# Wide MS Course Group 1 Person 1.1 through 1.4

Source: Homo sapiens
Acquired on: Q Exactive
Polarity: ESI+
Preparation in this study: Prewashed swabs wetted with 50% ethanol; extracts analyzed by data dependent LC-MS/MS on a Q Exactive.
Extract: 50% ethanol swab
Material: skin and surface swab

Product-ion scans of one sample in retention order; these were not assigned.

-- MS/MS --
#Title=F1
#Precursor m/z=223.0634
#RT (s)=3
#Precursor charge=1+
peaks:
81.0709 6
82.0765 3
89.0610 17
93.0710 4
95.0868 14
99.0452 8
105.0350 18
105.0714 14
107.0867 7
109.0658 4
109.1022 5
111.0818 7
119.0865 8
121.0661 6
121.1026 5
123.0813 5
123.1179 5
133.0874 7
135.0816 4
135.1181 5
149.0236 42
149.0980 3
151.0761 4
153.0921 4
161.0977 4
163.1136 5
164.1774 4
165.0927 5
167.1092 5
177.0557 7
196.9781 4
205.1249 7
207.0343 7
207.1402 14
209.0129 5
223.0673 100

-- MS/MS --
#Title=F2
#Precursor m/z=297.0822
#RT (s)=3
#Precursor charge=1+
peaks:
83.0876 2
91.0580 28
95.0863 4
104.9850 3
107.0502 3
114.9626 3
225.0445 5
225.1548 3
266.9989 26
268.0028 5
281.0558 26
282.0568 10
283.0301 100
284.0302 37
285.0340 11

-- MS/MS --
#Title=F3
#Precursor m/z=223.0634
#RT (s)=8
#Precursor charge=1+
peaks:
89.0612 12
91.0589 12
93.0710 3
95.0502 5
95.0867 6
99.0452 9
105.0349 11
105.0710 9
107.0873 5
109.1025 5
111.0821 3
119.0869 4
121.0658 4
121.1023 5
123.0817 4
123.1179 4
127.0394 2
135.0822 4
137.0975 4
147.0820 6
147.1185 2
149.0235 25
151.0764 3
153.0558 3
163.1130 6
165.0928 6
165.1290 3
177.0564 6
205.1251 3
207.0343 5
207.1397 6
209.0132 6
223.0671 100

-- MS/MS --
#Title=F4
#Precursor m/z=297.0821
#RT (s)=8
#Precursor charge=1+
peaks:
91.0579 18
225.0422 12
265.0237 7
267.0037 31
268.0032 7
281.0562 24
282.0561 9
283.0018 6
283.0299 100
284.0307 32
285.0298 12

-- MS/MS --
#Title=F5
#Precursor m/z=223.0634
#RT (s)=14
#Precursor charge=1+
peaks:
81.0710 3
85.0665 3
89.0608 5
91.0589 5
91.9394 2
95.0505 4
95.0870 5
105.0348 10
105.0711 5
107.0867 3
109.0658 4
109.1020 2
111.0451 3
111.0818 4
119.0868 3
123.0817 5
123.1179 4
125.0610 5
132.0218 2
135.1182 3
139.0401 4
141.0929 3
145.1028 3
147.0827 3
149.0234 26
150.0286 2
151.0765 3
165.0935 4
177.0560 4
205.1259 6
207.0347 5
207.1402 11
209.0135 4
223.0672 100

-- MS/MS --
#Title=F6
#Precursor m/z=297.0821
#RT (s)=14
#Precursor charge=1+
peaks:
91.0578 21
225.0463 13
265.0229 3
266.9993 26
268.0023 7
281.0558 30
282.0568 10
283.0019 4
283.0301 100
284.0309 29
285.0312 12

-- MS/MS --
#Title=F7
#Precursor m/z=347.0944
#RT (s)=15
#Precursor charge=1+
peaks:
138.0491 4
180.7980 4
227.0243 7
228.0246 4
229.0012 30
230.0041 5
247.0146 7
271.0270 30
272.0319 5
287.0583 100
288.0649 28

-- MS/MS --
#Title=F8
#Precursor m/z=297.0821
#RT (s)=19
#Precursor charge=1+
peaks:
91.0579 23
119.0865 2
225.0463 10
226.0455 2
227.0248 3
265.0216 5
266.9990 32
268.0048 8
281.0504 28
282.0577 8
283.0018 6
283.0299 100
284.0309 33
285.0289 13

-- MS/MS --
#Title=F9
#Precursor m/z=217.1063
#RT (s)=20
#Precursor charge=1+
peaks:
83.0503 8
87.0451 4
89.0246 4
89.0609 13
91.0557 3
101.0612 16
111.0443 54
112.0493 3
113.0613 4
113.8411 3
119.0867 4
129.0563 21
130.0333 7
155.0701 97
156.0746 6
173.0809 81
174.0860 7
199.0988 6
202.0808 14
203.1457 7
217.1046 100

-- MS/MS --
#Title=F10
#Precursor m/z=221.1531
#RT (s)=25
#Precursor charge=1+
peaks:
81.0713 20
89.0613 54
91.0587 83
93.0713 18
95.0868 43
99.0450 14
105.0349 42
105.0714 94
106.0753 14
107.0869 24
109.0659 22
109.1027 49
111.0821 90
119.0865 25
121.0665 43
121.1025 20
123.0456 15
123.0819 39
133.1025 25
135.0816 21
137.0981 54
147.0819 16
149.0253 100
153.0928 45
161.0983 54
163.0773 42
163.1136 18
165.0935 59
175.1135 15
175.1508 51
177.0558 16
177.1295 16
193.1614 59
205.1248 43
207.0357 65
209.0122 41

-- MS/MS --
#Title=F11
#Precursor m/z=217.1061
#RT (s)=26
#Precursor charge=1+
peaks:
83.0504 22
87.0452 8
89.0609 15
101.0611 21
111.0444 60
119.0868 5
127.0768 4
129.0564 22
129.0709 7
130.0330 7
133.0509 4
137.0610 3
155.0701 88
156.0753 4
161.1334 7
173.0808 100
174.0857 7
199.0992 15
202.0806 18
203.1466 4
217.1078 89

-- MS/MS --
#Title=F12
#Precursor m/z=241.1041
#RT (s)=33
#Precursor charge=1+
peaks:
81.0711 6
84.0458 8
84.0821 7
85.0660 7
86.0978 7
90.9491 6
95.0221 15
95.0506 8
96.0438 8
97.0663 8
98.0613 4
99.0446 20
107.0505 6
113.9651 7
124.0494 8
127.0519 11
129.1037 7
137.0609 6
138.0275 100
158.9759 10
165.0930 6
168.0744 39
172.9901 14
173.0122 22
175.9788 7
179.0718 11
179.0842 9
181.0518 10
181.0864 6
191.0251 19
196.0086 7
196.1355 12
197.1392 7
223.0980 11
225.0926 12
225.1232 13

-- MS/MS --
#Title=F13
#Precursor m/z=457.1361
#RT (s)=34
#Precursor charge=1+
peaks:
110.0720 1
116.0722 1
120.0810 22
120.9664 1
121.0855 1
129.1036 1
136.0769 1
156.0782 1
166.0864 18
167.0910 1
173.0146 3
191.0251 3
210.0532 1
219.0180 6
220.8177 1
237.0284 7
241.1087 3
293.0338 1
325.0951 1
342.0658 3
369.1185 1
457.1317 100

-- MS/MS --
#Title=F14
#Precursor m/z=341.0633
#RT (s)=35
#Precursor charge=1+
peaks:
84.0822 3
86.0977 3
110.0728 6
116.0723 3
120.0810 100
121.0844 14
129.1034 3
131.0501 3
136.0774 4
149.0617 3
163.0764 2
166.0862 68
167.0896 15
173.0148 3

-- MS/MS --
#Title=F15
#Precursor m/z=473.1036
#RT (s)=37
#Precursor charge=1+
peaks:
116.0720 7
120.0810 100
132.0534 5
166.0862 71
167.0911 5
210.0522 6
227.1046 6
228.1217 34
246.8010 5
255.0211 5
269.1021 17
390.0885 5

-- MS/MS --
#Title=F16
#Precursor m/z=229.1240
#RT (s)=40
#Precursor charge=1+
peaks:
86.0978 2
123.0808 2
125.0600 2
131.0031 2
141.1042 2
201.0432 5
210.1136 3
211.1128 2
229.1239 100

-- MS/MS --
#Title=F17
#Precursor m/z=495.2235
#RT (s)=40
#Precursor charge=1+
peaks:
85.0297 5
127.0409 3
132.1023 2
137.0614 11
142.0189 3
145.0525 3
155.0356 8
160.0301 26
167.0727 18
178.0416 9
178.9921 2
204.0937 3
206.1401 3
214.0748 29
224.7748 2
232.0887 8
244.0855 68
245.0916 7
262.0714 5
262.0959 100
263.1037 13
272.0840 4
280.1109 3
290.0905 59
291.0986 10
308.1048 4
319.1585 4
344.1426 4
356.1417 3
374.1479 60
375.1590 12
449.2176 24
450.2273 4

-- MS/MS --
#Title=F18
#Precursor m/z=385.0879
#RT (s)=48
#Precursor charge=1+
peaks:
83.0507 4
95.0505 4
117.1078 3
129.1025 5
184.0748 6
190.7941 4
211.0828 6
228.1248 4
229.0407 7
252.0728 100
253.0787 21
281.0035 5
330.2629 4

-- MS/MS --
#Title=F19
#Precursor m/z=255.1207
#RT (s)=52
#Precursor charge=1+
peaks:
81.0709 3
83.0505 2
84.9611 6
95.0506 8
95.0871 6
96.0456 3
97.0661 3
98.0605 11
99.0456 6
107.0866 2
109.0660 3
111.0449 3
113.0724 2
113.9648 2
121.0655 5
123.0817 3
135.0821 2
137.0608 3
148.1136 3
149.0977 4
159.0789 7
165.0918 2
167.0711 5
175.1250 2
187.0084 6
187.0286 2
193.0982 15
211.0302 3
215.0573 25
221.1196 2
223.0953 2
232.9301 3
233.0728 2
237.1121 3
239.1287 3
255.1245 100

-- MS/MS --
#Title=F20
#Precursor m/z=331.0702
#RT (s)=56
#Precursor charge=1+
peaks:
86.0978 11
125.0978 4
141.0240 3
143.1084 4
149.0597 17
159.0328 6
167.0033 2
167.0722 3
185.0120 28
185.1675 5
189.0457 3
203.0225 100
204.0292 9
205.0844 3
217.0782 4
221.0331 56
222.0397 4
313.0642 2
313.1356 5
331.0699 28

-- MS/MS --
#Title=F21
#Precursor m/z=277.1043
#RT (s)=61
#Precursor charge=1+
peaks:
85.0294 2
85.0660 2
87.0453 1
91.0556 2
97.0294 1
99.0454 3
107.0870 2
109.0660 2
111.0822 4
113.0609 2
123.0817 1
123.9659 2
144.1037 2
149.0253 20
153.0929 4
157.0881 1
158.1198 1
163.0768 2
167.0728 1
175.0295 2
179.1091 5
180.0917 2
181.0878 1
223.0986 2
225.1158 2
231.0194 3
235.1722 4
243.1238 2
249.0275 10
250.0334 2
251.0282 1
254.0377 12
272.0433 21
273.0490 4
274.0466 5
277.1042 100

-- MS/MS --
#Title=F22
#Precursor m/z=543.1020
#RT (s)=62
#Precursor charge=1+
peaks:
125.0975 5
143.1085 6
246.9991 9
265.0049 27
266.0113 2
353.0794 10
355.1071 7
371.0178 4
371.0408 5
371.0831 100
372.0871 20
373.0901 5
383.0947 6
389.0939 38
390.1040 8

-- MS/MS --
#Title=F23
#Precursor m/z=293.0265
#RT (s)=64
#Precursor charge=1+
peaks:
228.9825 2
246.9944 33
247.9974 3
265.0051 100
266.0082 11
267.0009 5
270.0098 3
270.9748 9
283.0155 9
288.0211 6

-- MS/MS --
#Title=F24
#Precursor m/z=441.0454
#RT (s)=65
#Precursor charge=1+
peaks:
181.0747 4
246.9946 35
264.9787 5
265.0051 100
266.0072 7
267.0073 4
283.0163 7
321.0467 17
322.0538 3
339.0571 9
401.0032 9
418.9613 3
419.0139 34
420.0175 9

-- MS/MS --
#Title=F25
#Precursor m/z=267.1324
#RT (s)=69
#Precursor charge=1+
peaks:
75.0644 3
91.0551 8
95.0507 11
95.0869 5
99.0455 11
109.0658 7
110.0725 4
113.9646 7
114.0926 8
120.0810 55
121.0851 5
121.1019 3
123.0819 5
125.0610 4
127.0776 3
131.9751 3
136.0638 12
149.0978 3
151.0771 3
165.0019 4
166.0863 100
167.0919 11
167.1089 4
173.0984 5
180.9972 14
191.1094 3
199.0301 3
209.0819 13
221.1289 19
231.1407 3
241.0405 8
244.8894 4
249.1267 5
249.1510 5
262.9672 45
265.0089 4

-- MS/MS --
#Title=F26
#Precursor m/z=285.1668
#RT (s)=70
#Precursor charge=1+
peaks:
81.0712 1
89.0612 4
90.9491 1
95.0502 1
99.0455 1
109.0660 2
112.0880 2
113.0724 1
114.0934 1
114.0965 1
114.1041 5
115.0881 3
116.0722 4
130.0975 6
133.0877 4
153.0924 1
158.0945 4
179.9882 1
182.1540 23
184.1724 8
185.0508 1
228.1594 6
239.1492 7
240.1551 1
241.0785 3
252.1745 3
259.0889 1
261.9644 4
262.9677 7
267.1283 1
267.1607 5
267.9767 1
270.1857 4
279.9696 7
280.9810 5
285.1666 100

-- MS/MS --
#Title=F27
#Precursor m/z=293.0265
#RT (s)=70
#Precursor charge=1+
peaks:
86.0970 12
120.0824 6
181.0861 3
228.9879 2
246.9944 33
248.0020 3
264.9661 4
264.9788 5
265.0051 100
266.0078 10
267.0076 5
270.0143 2
270.9749 7
283.0157 9
288.0208 7

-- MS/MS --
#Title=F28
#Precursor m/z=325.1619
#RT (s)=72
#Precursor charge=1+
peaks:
85.0296 41
87.0453 39
97.0290 34
98.9853 100
120.0818 41
127.0406 29
129.1047 30
194.2213 34
215.0618 31
281.1068 41
293.7057 30
307.1558 55

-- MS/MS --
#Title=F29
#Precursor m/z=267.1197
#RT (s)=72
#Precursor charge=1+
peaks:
81.0710 38
83.0500 24
85.0660 23
89.0607 28
95.0502 32
95.0868 40
97.0664 39
99.0455 100
99.0820 96
103.0401 31
105.0715 22
109.0660 32
120.0820 29
121.0664 25
123.0815 28
125.0614 73
135.0815 31
141.0926 23
151.0769 34
165.0561 24
166.0879 35
167.1081 35
203.1093 22
207.1014 22
209.0812 87
209.1191 33
213.0971 22
222.1169 23
223.0303 22
231.1417 22
241.0405 29
244.8888 40
249.0257 22
249.1143 24
251.1286 33
262.9696 35

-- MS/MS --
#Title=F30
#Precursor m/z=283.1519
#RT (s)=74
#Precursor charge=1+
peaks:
87.0451 3
89.0603 42
95.0504 2
97.0658 3
99.0454 8
103.0405 7
103.0766 2
107.0868 2
109.0661 2
121.0284 10
123.0819 2
125.0611 2
133.0877 27
137.0609 2
147.0824 2
152.0339 7
154.0859 6
167.0713 3
169.0512 2
177.1143 6
187.1133 2
191.1087 2
197.0506 2
205.1252 3
215.0595 12
221.1046 2
225.0761 2
225.1138 6
233.0727 2
239.1267 3
239.1487 44
240.1559 2
243.0565 3
265.1530 2
279.9725 5
283.1561 100

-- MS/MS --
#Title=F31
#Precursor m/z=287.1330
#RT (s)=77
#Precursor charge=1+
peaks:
84.0456 2
86.0975 2
95.0506 3
96.0435 18
109.0663 6
127.0406 2
135.0454 3
139.0402 3
182.0536 100
183.0592 7
183.0753 2
197.0945 3
212.1009 10
215.0609 2
230.0847 6
241.0783 6
246.9987 7
259.0887 2
265.0048 15
271.1222 2
287.1329 26

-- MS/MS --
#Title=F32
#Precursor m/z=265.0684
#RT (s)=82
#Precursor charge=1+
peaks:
84.0819 11
84.9609 16
86.0979 45
95.0502 13
98.9766 20
99.0455 21
101.0611 11
107.0868 13
109.0661 21
113.9653 49
121.0659 16
121.1026 12
123.0449 19
123.0812 12
125.0610 17
128.9875 12
137.0610 12
139.0397 20
139.0774 11
147.0816 18
149.0977 18
151.0412 11
151.0777 14
155.0720 12
158.9980 19
161.0977 14
181.0197 54
181.0516 37
189.0074 11
189.0936 17
199.0310 85
200.1454 11
207.1019 20
209.0123 100
209.0818 45
227.0267 62

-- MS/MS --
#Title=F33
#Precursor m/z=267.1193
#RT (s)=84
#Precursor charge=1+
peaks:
81.0711 14
84.9608 19
89.0607 19
93.0711 15
95.0504 13
97.0660 13
99.0453 20
107.0871 35
109.0661 34
111.0817 14
113.0608 13
113.9639 66
121.0666 15
123.0451 17
123.0815 19
125.0613 16
131.9752 14
136.0630 13
137.0608 12
139.0406 19
149.0979 15
167.0716 14
173.0977 13
177.0575 15
181.0202 44
181.0878 12
199.0307 100
207.1022 49
209.0122 86
209.0785 69
227.0226 70
244.8897 39
245.0143 46
249.1187 39
251.0920 14
251.1303 39

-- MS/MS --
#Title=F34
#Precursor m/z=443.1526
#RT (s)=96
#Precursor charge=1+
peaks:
85.0294 2
86.0975 2
91.0585 1
95.0503 1
119.0873 1
143.9613 1
145.0514 1
165.0924 2
167.0564 1
175.0769 1
175.1140 1
181.0516 2
184.0750 4
186.1239 1
191.0369 1
203.0543 1
203.1087 2
206.0547 8
211.1131 1
212.0421 1
213.1615 2
217.0769 2
223.0964 1
225.0458 1
239.0618 1
243.0546 13
247.1364 6
249.0747 2
257.0727 2
259.0834 5
261.0668 2
265.1433 14
355.9106 1
359.0363 5
425.1554 7
443.1519 100

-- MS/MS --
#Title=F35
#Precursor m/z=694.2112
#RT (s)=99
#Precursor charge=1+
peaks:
123.0456 4
139.0390 100
140.0423 7
151.0404 2
163.0389 8
179.0339 9
245.0439 7
255.0686 3
257.0478 3
259.0601 11
269.0479 4
271.0598 6
283.0599 31
284.0636 5
287.0550 21
288.0575 4
299.0549 10
301.0705 19
302.0738 4
311.0593 4
411.1138 3
421.0919 18
422.0942 5
439.1019 18
440.1050 6
591.1484 11
592.1517 5

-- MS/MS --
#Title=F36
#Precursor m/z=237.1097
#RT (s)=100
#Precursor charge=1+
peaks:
81.0347 4
87.0455 4
89.0603 10
93.0713 5
95.0496 11
95.0870 4
97.0655 7
99.0445 11
105.0339 8
105.0715 4
107.0871 4
109.0651 8
119.0869 5
120.0823 4
121.0651 7
123.0457 6
123.0820 6
125.0612 5
133.0874 5
135.0806 7
149.0599 6
149.0980 6
151.0769 4
161.0957 8
163.0755 13
165.0565 5
175.0413 5
177.0909 7
179.1090 5
193.0495 9
193.0886 5
219.1047 5
220.0988 8
221.0829 6
221.1169 11
237.1097 100

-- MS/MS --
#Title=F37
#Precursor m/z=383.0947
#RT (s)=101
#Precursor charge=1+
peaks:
85.0294 2
86.0979 1
101.8980 1
102.0927 2
123.0454 2
127.0399 2
136.0765 3
138.0560 2
139.0402 2
145.0502 1
171.1034 2
172.1345 1
173.0952 1
176.1292 3
177.0545 1
181.0510 2
187.1334 4
222.9949 1
231.0797 5
234.1738 6
241.0052 1
252.1355 2
265.0052 2
267.0908 1
328.0938 2
365.1641 1
383.0944 100

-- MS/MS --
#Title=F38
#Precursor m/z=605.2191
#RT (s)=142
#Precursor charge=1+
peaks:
86.0971 1
167.0725 1
181.0517 1
189.0523 1
193.0891 1
249.1122 1
250.1150 1
251.1213 1
397.1255 3
398.1347 1
445.1818 2
590.1954 1
605.2202 100

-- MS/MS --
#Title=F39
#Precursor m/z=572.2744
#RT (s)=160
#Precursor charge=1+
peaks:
107.0496 3
131.0493 4
133.0650 2
137.0596 3
145.0649 2
147.0437 2
151.0388 3
151.0753 4
161.0596 7
163.0753 20
164.0788 3
167.0702 100
168.0736 11
177.0911 5
179.0701 5
181.0494 42
181.0853 10
182.0529 5
187.0755 4
193.0858 27
194.0892 4
199.0600 3
201.0910 3
205.0854 3
219.1017 3
233.1171 5
237.1119 4
323.1279 3
325.0928 2
355.1540 12
356.1570 4
387.1800 10
388.1825 3
405.1905 23
406.1942 7

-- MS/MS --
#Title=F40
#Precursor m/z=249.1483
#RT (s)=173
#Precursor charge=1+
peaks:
81.0705 27
85.0654 17
93.0704 29
95.0496 28
95.0860 26
99.0445 36
105.0703 27
107.0859 29
109.0651 36
109.1028 22
111.0821 16
119.0859 27
121.0664 24
121.1013 16
123.0807 24
131.0858 25
133.1013 36
135.0806 24
137.0962 18
145.1013 38
147.1188 19
149.0961 18
157.1012 14
159.0809 17
161.0962 24
163.1118 46
171.1191 17
173.0961 26
175.1117 19
189.0917 14
189.1275 28
191.1063 38
205.1227 16
231.1380 31
233.1537 28
249.1513 100
